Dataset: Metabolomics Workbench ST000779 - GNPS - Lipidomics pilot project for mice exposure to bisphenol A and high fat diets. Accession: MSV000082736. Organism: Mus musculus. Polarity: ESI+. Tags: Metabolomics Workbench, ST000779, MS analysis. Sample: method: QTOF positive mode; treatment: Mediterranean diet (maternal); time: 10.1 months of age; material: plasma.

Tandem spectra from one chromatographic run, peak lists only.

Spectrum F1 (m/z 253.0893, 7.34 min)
195.0358:100 59.0635:35 116.9680:29 237.0822:10 253.0882:6 134.9789:2 217.0173:2

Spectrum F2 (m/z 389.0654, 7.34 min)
195.0360:100 371.0544:18 116.9680:12 389.0638:5

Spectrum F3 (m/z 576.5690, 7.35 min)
195.0357:100 371.0537:23 576.5640:12 389.0655:7 264.2690:4 195.1237:2

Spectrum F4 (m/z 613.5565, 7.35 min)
195.0354:100 576.5644:53 613.5542:52 371.0546:40 264.2706:18 389.0642:11 195.1225:9 576.4116:9 312.3261:4 309.3142:2 353.0459:2 329.0178:2

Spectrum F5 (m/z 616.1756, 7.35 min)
616.1758:100 613.5534:54 195.0352:43 576.5640:27 371.0515:19 264.2682:14 557.1602:12 576.5314:7 559.3824:4 389.0637:4 195.1215:3 282.2782:3 576.4206:2 576.6195:2 252.2712:2 565.3449:2 311.0060:2 328.9993:1

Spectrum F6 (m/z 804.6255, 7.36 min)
804.6288:100 776.6155:43 184.0729:11 756.5847:8 738.6216:6 615.5670:5 776.5420:4 733.5101:3 589.5578:3 730.5717:2 361.2726:2 444.3224:2 663.5716:2 621.4832:2 635.5344:2 576.5680:2 745.4651:1 605.5498:1

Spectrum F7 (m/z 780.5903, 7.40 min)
780.5846:100 639.5703:45 605.5504:25 746.5724:20 721.4782:4 597.4866:3 184.0726:3 731.5783:2 590.5579:2

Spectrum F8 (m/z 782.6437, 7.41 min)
780.5795:100 184.0728:92 764.6400:46 639.5707:38 602.5863:20 723.4919:20 641.5769:15 599.4991:13 588.5338:11 264.2687:9 584.5745:6 780.0953:6 721.4807:5 577.5221:4 597.4837:4

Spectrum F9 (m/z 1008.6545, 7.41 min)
814.6317:100 782.5676:70 1008.6599:38 184.0726:13 764.6368:6 599.4999:2 723.4943:2 602.5878:2

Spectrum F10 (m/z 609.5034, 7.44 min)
549.4859:100 548.5395:61 609.5009:44 313.2737:40 584.5225:38 311.2574:33 285.2405:22 339.2873:18 59.0632:17 264.2707:14 372.0557:12 371.0565:8 566.5546:7 393.0315:7 584.4689:6 195.0354:6 567.4946:4 530.5241:4

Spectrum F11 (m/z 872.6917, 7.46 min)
814.6334:100 872.6816:32 184.0727:12

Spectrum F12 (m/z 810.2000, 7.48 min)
810.2060:100 616.1757:95 799.6687:72 184.0726:45 751.5234:18 627.5317:10 791.6589:5 605.5501:4 808.0359:3 629.6035:2

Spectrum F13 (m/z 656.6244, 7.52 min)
575.5015:100 339.2898:47 311.2583:35 610.5406:28 610.1812:26 656.6169:22 355.0702:14 638.6074:13 313.2719:8 593.5106:8 337.2743:7 621.5425:5 591.3769:4 327.0569:3 299.0619:3 285.0113:3 418.9957:3 639.4262:2

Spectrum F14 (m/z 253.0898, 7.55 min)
195.0355:100 59.0631:37 116.9680:34 253.0891:8 237.0834:6 134.9783:3 152.9879:2 88.9363:2

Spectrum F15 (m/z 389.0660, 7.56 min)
195.0357:100 371.0538:23 116.9681:15 389.0645:7 134.9781:3 152.9886:2

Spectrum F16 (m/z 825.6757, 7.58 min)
721.5062:100 184.0726:32 766.5439:6 642.5552:3 185.0766:3 580.5349:3

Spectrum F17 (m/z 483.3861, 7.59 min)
429.3735:100 483.3866:79 165.0907:27 117.0368:8 205.1219:6 177.0907:6 191.1060:5 163.1116:5 199.1140:4 219.1367:3 401.3391:3 149.0951:3 411.3575:2 427.3563:2 175.1116:2

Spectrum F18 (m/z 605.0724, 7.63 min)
371.0547:100 195.0366:31 411.0481:25 217.0177:20 329.0083:18 310.9963:6 565.0831:5 268.9508:3 279.1136:3 353.0437:3 605.0646:2 295.0020:2

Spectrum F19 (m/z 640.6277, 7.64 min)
601.5202:100 339.2905:72 337.2749:62 636.5565:30 619.5306:17 640.6193:12 622.6100:5 263.2377:4 265.2543:3

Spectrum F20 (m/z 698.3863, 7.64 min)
641.5095:100 663.4584:11 601.5218:5 551.3319:4 607.3900:3 495.2602:2 641.5940:2 640.6353:2

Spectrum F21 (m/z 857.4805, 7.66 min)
846.6326:100 788.6165:39 840.6482:17 184.0728:9 195.0354:4 787.5584:4 754.5493:3

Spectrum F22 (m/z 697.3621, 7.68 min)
601.5173:100 619.5302:36 697.3609:12 339.2882:4 527.4865:2 337.2722:2

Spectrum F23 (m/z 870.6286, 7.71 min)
870.6335:100 864.6454:70 848.6484:46 812.6117:20 811.5601:19 790.6310:12 806.5933:12 184.0720:9 665.5901:9 687.5656:4 864.5411:2 810.6492:2

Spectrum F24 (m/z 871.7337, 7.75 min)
810.6038:100 813.6838:67 184.0727:19 751.5765:13 617.1767:11 871.7353:10 811.2025:10 812.5662:7 811.6049:7 627.5860:7 616.1762:2

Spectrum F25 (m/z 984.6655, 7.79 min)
790.6307:100 184.0735:18 984.6568:17

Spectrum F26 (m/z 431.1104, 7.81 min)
237.0832:100 195.0359:67 217.0183:34 411.0464:8 431.1108:7 116.9682:5

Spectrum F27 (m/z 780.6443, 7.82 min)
361.2747:100 420.3245:70 639.5696:38 237.0829:10 484.2835:7 195.0358:7 721.4764:6 762.5827:5 597.4863:4 322.3477:4 778.1229:4 335.3322:4 203.1797:3 269.2274:3 494.3618:3 737.5447:2

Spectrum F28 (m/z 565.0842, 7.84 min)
371.0537:100 195.0354:24 329.0067:13 565.0826:7 310.9961:5 353.0434:3 268.9494:3

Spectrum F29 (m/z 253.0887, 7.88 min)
195.0362:100 59.0640:41 116.9686:39 253.0894:6 134.9781:3 152.9902:2 88.9376:2

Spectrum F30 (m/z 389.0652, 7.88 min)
195.0365:100 371.0549:27 116.9688:13 389.0652:7 329.0064:3 134.9790:3 152.9891:2
